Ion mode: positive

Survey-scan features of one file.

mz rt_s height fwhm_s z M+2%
133.049 50 2.5e3 6 - -
264.051 51 7.0e3 5 - -
210.019 51 6.1e3 5 - -
196.987 51 5.8e3 6 - -
573.096 51 2.6e3 4 - -
102.013 51 2.3e3 7 - -
279.096 51 5.5e3 2 - -
180.540 51 4.6e3 5 - -
301.077 51 3.3e3 10 1 -
201.029 51 2.9e3 7 - -
251.084 51 2.9e3 5 - -
401.049 51 1.6e4 3 - -
198.008 51 8.4e3 3 - -
283.024 51 6.4e3 4 - -
286.937 51 2.9e3 2 - -
241.979 51 2.6e3 4 - -
156.981 51 1.1e4 3 - -
121.065 51 4.4e3 4 - -
338.054 51 4.0e3 3 - -
464.095 51 3.9e3 3 1 -
200.129 51 3.0e3 4 - -
91.054 52 1.5e4 4 - -
317.997 52 4.2e3 5 1 -
266.033 52 1.6e4 4 - -
204.062 52 5.2e3 3 - -
96.961 52 3.0e3 94 - -
349.988 52 2.6e3 3 - -
220.026 53 4.4e3 16 - -
185.565 53 2.6e3 3 - -
230.187 54 5.4e3 7 - -
189.522 54 6.7e3 6 - -
304.066 54 4.2e3 6 - -
286.058 54 2.3e3 4 - -
360.025 55 9.6e3 6 1 -
180.520 55 6.2e3 3 - -
378.033 55 3.5e3 6 - -
419.059 55 2.3e3 6 - -
322.077 55 1.1e4 5 - -
344.058 55 1.0e4 5 - -
189.007 55 2.6e3 3 - -
323.088 55 2.3e3 13 - -
216.056 55 1.2e4 3 1 -
86.098 55 1.2e4 3 - -
279.092 55 7.1e3 65 - -
229.012 55 2.3e3 3 - -
132.103 56 1.4e4 3 1 -
279.096 56 6.7e3 4 - -
343.049 56 3.4e3 3 - -
231.907 56 3.2e3 5 - -
255.010 56 2.8e3 6 - -
241.979 57 3.3e3 5 - -
220.023 57 4.0e3 6 - -
145.003 57 2.8e3 4 - -
137.974 57 2.3e3 3 - -
266.882 57 2.3e3 6 - -
218.974 57 3.7e3 3 - -
329.034 57 2.4e3 4 - -
255.945 58 6.4e3 14 - -
257.979 58 4.4e3 9 - -
272.933 58 3.4e3 8 - -
241.156 58 2.9e3 5 - -
185.563 58 2.9e3 5 - -
173.930 58 2.4e3 25 - -
165.050 58 7.4e3 6 - -
233.115 58 4.6e3 3 - -
236.999 58 3.5e3 4 - -
272.936 58 3.4e3 5 - -
239.969 58 2.8e3 3 - -
325.915 58 2.4e3 6 - -
176.038 59 8.8e3 3 - -
234.065 60 6.2e3 3 - -
233.046 60 5.0e3 3 - -
300.006 60 5.0e3 4 - -
200.078 60 4.8e3 3 - -
301.144 60 4.4e3 2 - -
218.977 60 3.4e3 2 - -
470.185 60 3.0e3 2 - -
432.239 60 2.8e3 2 - -
359.042 60 2.5e3 4 - -
86.098 61 1.7e4 3 1 -
347.149 61 5.2e3 3 1 -
232.029 61 3.0e3 3 - -
364.138 61 2.3e3 3 - -
292.083 61 2.8e3 4 - -
429.549 61 2.5e3 4 2 -
276.069 61 1.8e4 2 - -
77.038 61 1.5e4 1 - -
318.879 61 1.3e4 1 - -
350.836 61 1.0e4 1 - -
151.034 61 1.0e4 1 - -
231.910 61 9.4e3 3 - -
280.097 61 8.2e3 2 - -
133.104 61 5.4e3 3 - -
101.950 61 4.4e3 27 - -
432.554 61 4.1e3 1 - -
216.952 61 3.8e3 2 - -
730.044 61 3.0e3 2 - -
132.903 61 3.0e3 153 - -
261.058 61 2.5e3 4 - -
170.066 62 9.9e3 6 - -
193.069 62 3.7e3 5 2 -
673.081 62 3.4e3 5 1 -
319.065 62 6.7e3 4 - -
136.062 62 5.6e3 5 - -
635.135 62 1.1e4 4 1 23
689.052 62 3.4e3 5 1 21
447.055 62 2.8e3 4 3 -
137.969 62 2.6e3 4 - -
318.068 63 1.7e4 5 2 -
130.050 63 1.4e4 5 - -
538.127 63 9.4e3 4 1 14
353.017 63 7.1e3 5 2 -
338.040 63 5.8e3 5 2 -
242.562 63 3.6e3 6 - -
202.372 63 3.2e3 3 3 -
364.003 63 3.1e3 7 2 -
387.006 63 3.1e3 5 1 -
329.054 63 2.3e3 1 - -
337.041 63 1.5e4 5 2 -
355.074 63 1.4e4 4 - -
298.571 63 1.4e4 4 2 -
217.707 63 8.1e3 5 3 -
334.043 63 7.8e3 6 1 -
346.028 63 7.8e3 3 2 -
412.987 63 5.8e3 6 - -
269.566 63 5.1e3 5 2 -
328.054 63 4.6e3 4 - -
307.400 63 4.1e3 2 - -
405.003 63 3.0e3 5 - -
379.018 63 2.6e3 4 2 -
409.083 63 5.2e3 5 - -
261.534 63 2.4e3 3 - -
187.057 63 4.1e3 27 - -
279.096 64 5.4e3 4 - -
236.999 64 3.3e3 4 - -
255.010 64 2.7e3 3 - -
218.974 64 3.7e3 3 - -
357.076 64 3.3e3 74 - -
301.075 64 2.6e3 23 - -
167.549 65 3.6e3 49 - -
231.907 65 3.6e3 4 - -
218.977 65 3.8e3 3 - -
272.933 65 3.6e3 4 - -
189.007 66 9.8e3 3 - -
159.969 66 1.0e4 76 - -
279.907 66 2.3e3 3 - -
220.166 67 2.4e3 3 - -
307.907 68 2.7e3 14 - -
257.975 68 5.9e3 6 - -
236.995 68 3.7e3 3 - -
274.965 68 2.7e3 12 - -
231.910 69 4.3e3 1 - -
173.929 69 2.4e3 7 - -
220.023 69 5.5e3 20 - -
185.116 69 5.4e3 3 - -
195.963 69 4.7e3 24 - -
216.089 69 2.7e3 3 - -
229.145 69 2.6e3 4 - -
158.961 69 7.2e3 29 - -
230.889 70 2.4e3 26 - -
279.910 70 2.9e3 14 - -
185.023 71 5.8e3 39 - -
174.052 71 2.5e3 35 - -
271.913 71 2.3e3 3 - -
218.151 71 9.9e3 12 - -
220.169 71 2.7e3 2 1 -
130.016 72 3.5e3 5 - -
261.898 72 2.7e3 87 - -
218.977 72 4.5e3 3 - -
239.966 72 4.1e3 13 - -
278.122 72 2.9e3 6 - -
263.928 72 2.4e3 7 - -
255.010 73 3.7e3 16 - -
266.882 73 2.5e3 7 - -
272.933 74 4.8e3 6 - -
241.979 74 3.2e3 7 - -
330.027 74 2.6e3 5 - -
239.969 74 3.7e3 4 - -
145.002 74 3.4e3 16 - -
230.893 75 2.5e3 4 - -
119.035 75 4.8e3 5 - -
272.936 75 4.5e3 3 - -
146.976 75 3.0e3 22 - -
216.086 75 2.9e3 6 - -
274.110 75 2.4e3 3 - -
255.945 76 8.6e3 27 - -
348.070 77 3.3e3 5 1 -
231.907 77 5.0e3 13 - -
218.977 78 4.6e3 7 - -
169.045 78 3.1e3 43 - -
266.882 78 2.4e3 4 - -
241.976 78 3.2e3 3 - -
129.979 79 3.6e3 11 - -
257.975 79 6.7e3 8 - -
111.010 79 4.1e3 125 - -
137.969 79 3.4e3 19 - -
229.145 80 2.5e3 3 - -
185.114 80 6.1e3 4 - -
184.003 80 5.2e3 36 - -
289.927 81 3.9e3 61 - -
139.987 81 5.2e3 56 - -
220.166 81 3.2e3 8 - -
282.907 81 2.5e3 4 - -
139.990 82 4.6e3 2 - -
263.928 82 2.7e3 2 - -
307.906 82 3.3e3 27 - -
185.023 83 6.2e3 11 - -
126.993 83 3.7e3 3 - -
279.907 83 2.7e3 3 - -
257.979 83 6.4e3 10 - -
272.933 83 5.0e3 11 - -
182.985 83 4.4e3 110 - -
220.166 83 2.9e3 5 - -
231.907 84 4.4e3 3 - -
307.910 84 3.0e3 3 - -
339.068 84 2.4e3 21 - -
186.048 84 4.3e3 5 - -
167.552 84 3.0e3 6 - -
186.051 85 4.0e3 4 - -
279.910 85 2.6e3 6 - -
220.023 85 4.1e3 5 - -
102.014 86 2.4e3 3 - -
339.065 86 2.4e3 5 - -
569.153 87 2.5e3 8 - -
388.040 87 4.1e3 7 - -
386.062 87 3.5e3 7 - -
368.049 88 1.0e4 6 - -
255.010 88 2.9e3 4 - -
369.012 88 2.8e3 6 - -
589.172 88 2.7e3 4 1 -
153.059 88 1.6e4 6 - -
135.030 88 1.5e4 6 - -
159.027 88 1.4e4 8 - -
229.152 88 5.8e3 7 - -
354.043 88 3.9e3 7 - -
205.021 88 3.3e3 7 - -
621.120 88 2.7e3 4 1 -
119.035 88 9.1e3 6 - -
269.086 88 6.2e3 5 1 -
371.050 89 1.2e4 6 1 -
559.392 89 5.0e3 3 - -
370.029 89 4.8e3 7 - -
154.021 89 4.8e3 7 - -
482.996 89 4.2e3 7 1 -
337.061 89 3.9e3 6 1 -
638.111 89 2.5e3 4 1 -
222.040 89 2.5e3 3 - -
412.076 89 5.4e3 7 - -
193.003 89 6.7e3 6 - -
429.066 89 5.0e3 7 - -
236.073 90 1.5e4 2 - -
237.989 90 4.7e3 7 - -
198.940 91 1.5e4 1 - -
285.103 91 1.5e4 2 - -
77.038 91 1.3e4 1 - -
188.921 91 1.1e4 3 - -
318.878 91 1.1e4 2 - -
88.023 91 1.1e4 1 - -
350.835 91 9.1e3 2 - -
100.111 91 7.5e3 1 - -
280.097 91 6.6e3 2 - -
368.847 91 6.5e3 2 - -
231.907 91 6.2e3 11 - -
317.055 91 3.8e3 1 - -
302.081 91 3.3e3 2 - -
250.940 91 3.2e3 2 - -
218.977 92 4.2e3 4 - -
130.016 92 3.5e3 9 - -
220.166 93 3.0e3 4 - -
215.092 93 7.5e3 136 - -
169.046 94 3.0e3 21 - -
239.966 94 3.6e3 5 - -
216.086 94 3.0e3 4 - -
230.889 94 2.4e3 42 - -
279.907 95 3.0e3 3 - -
255.006 95 3.1e3 2 - -
218.974 95 4.4e3 10 - -
255.942 96 8.0e3 3 - -
266.882 96 2.3e3 3 - -
137.970 97 3.0e3 48 - -
282.907 97 2.3e3 10 - -
325.915 98 3.2e3 35 - -
146.975 98 3.0e3 22 - -
307.905 98 3.3e3 27 - -
157.104 99 2.5e3 5 - -
126.993 99 4.0e3 5 - -
216.086 99 2.8e3 2 - -
130.016 100 3.5e3 5 - -
235.049 100 3.5e3 5 - -
255.942 100 7.9e3 3 - -
279.910 100 2.9e3 7 - -
255.006 100 2.9e3 2 - -
231.907 101 4.7e3 12 - -
236.999 101 3.4e3 3 - -
257.979 101 6.5e3 7 - -
255.010 101 3.2e3 3 - -
274.965 101 3.4e3 53 - -
308.954 101 2.5e3 20 - -
195.960 102 4.6e3 9 - -
290.945 102 9.0e3 134 - -
160.987 103 1.4e4 175 - -
220.166 103 3.0e3 8 - -
291.963 103 2.5e3 12 - -
185.559 103 4.0e3 52 - -
241.979 103 3.4e3 4 - -
130.015 104 3.4e3 4 - -
247.167 104 2.5e3 3 1 -
273.955 104 1.7e4 54 - -
239.969 104 3.4e3 3 - -
187.055 104 6.3e3 52 - -
204.047 104 2.3e3 3 - -
118.122 105 9.4e3 50 1 -
165.044 105 5.8e3 3 2 -
204.044 105 2.5e3 23 - -
171.993 105 2.4e3 67 - -
203.034 105 9.0e3 52 - -
257.975 105 7.1e3 16 - -
325.915 105 3.0e3 8 - -
147.989 105 2.4e3 84 - -
220.023 106 7.2e3 19 - -
241.976 106 3.1e3 3 - -
293.072 106 4.2e3 4 1 -
275.073 106 7.2e3 3 - -
162.007 106 4.6e3 53 - -
216.089 106 2.6e3 4 - -
134.117 107 1.2e4 9 - -
79.018 107 6.9e3 64 - -
236.999 107 3.5e3 3 - -
247.167 107 4.0e3 4 1 -
145.001 107 3.8e3 24 - -
255.010 107 3.0e3 5 - -
220.166 107 2.6e3 2 - -
263.928 108 2.5e3 10 - -
185.023 109 7.3e3 14 - -
257.979 109 6.5e3 9 - -
469.105 109 2.5e3 3 1 -
297.105 109 3.9e3 3 - -
101.949 109 2.9e3 25 - -
192.065 110 1.2e4 3 1 -
209.092 110 7.1e3 3 - -
146.059 110 7.1e3 3 - -
136.074 110 4.0e3 1 - -
174.053 110 3.7e3 5 - -
246.206 110 4.0e3 2 - -
195.963 111 3.7e3 12 - -
255.013 111 2.7e3 3 - -
216.083 111 2.6e3 2 - -
271.916 111 2.3e3 4 - -
434.188 111 9.4e3 2 1 -
100.075 111 6.6e3 2 - -
456.166 111 2.6e3 3 - -
653.110 112 4.3e3 2 - -
630.083 112 3.7e3 2 1 -
388.008 112 2.9e3 2 - -
397.013 112 2.8e3 2 - -
334.519 112 2.6e3 2 - -
346.033 112 1.2e4 2 - -
355.038 112 1.1e4 2 - -
327.059 112 9.0e3 2 2 -
542.065 112 8.1e3 2 1 -
218.977 112 4.0e3 3 - -
169.046 112 3.6e3 19 - -
338.049 112 3.4e3 2 2 -
413.206 112 2.4e3 4 - -
167.012 113 1.1e4 24 - -
152.056 113 9.3e3 8 - -
112.050 113 7.6e3 3 - -
153.040 113 9.3e3 2 - -
307.063 113 3.8e3 2 - -
479.580 113 6.7e3 2 1 -
124.087 113 4.1e3 14 - -
480.076 113 3.0e3 6 - -
669.098 113 2.4e3 2 1 -
263.071 114 7.1e3 4 - -
254.161 114 3.7e3 2 - -
654.096 114 8.1e3 3 1 -
355.531 114 2.6e3 3 - -
369.112 114 9.9e3 2 1 -
188.067 114 6.6e3 3 - -
302.002 114 6.0e3 3 - -
204.032 114 5.8e3 2 - -
310.177 114 4.8e3 6 1 -
346.524 114 3.8e3 2 - -
352.001 114 3.4e3 3 - -
117.056 114 3.1e3 2 - -
120.336 114 1.6e4 2 - -
267.029 114 1.1e4 3 - -
102.046 114 1.1e4 2 - -
91.054 114 1.1e4 2 1 -
333.991 114 9.2e3 3 - -
119.073 114 8.9e3 2 - -
93.070 114 6.9e3 2 - -
77.039 114 5.4e3 2 - -
234.059 114 5.3e3 2 - -
453.063 114 3.9e3 2 - -
245.061 114 3.9e3 2 - -
210.050 114 3.4e3 2 - -
272.021 114 3.3e3 3 - -
246.206 114 3.1e3 3 - -
391.090 114 2.6e3 2 - -
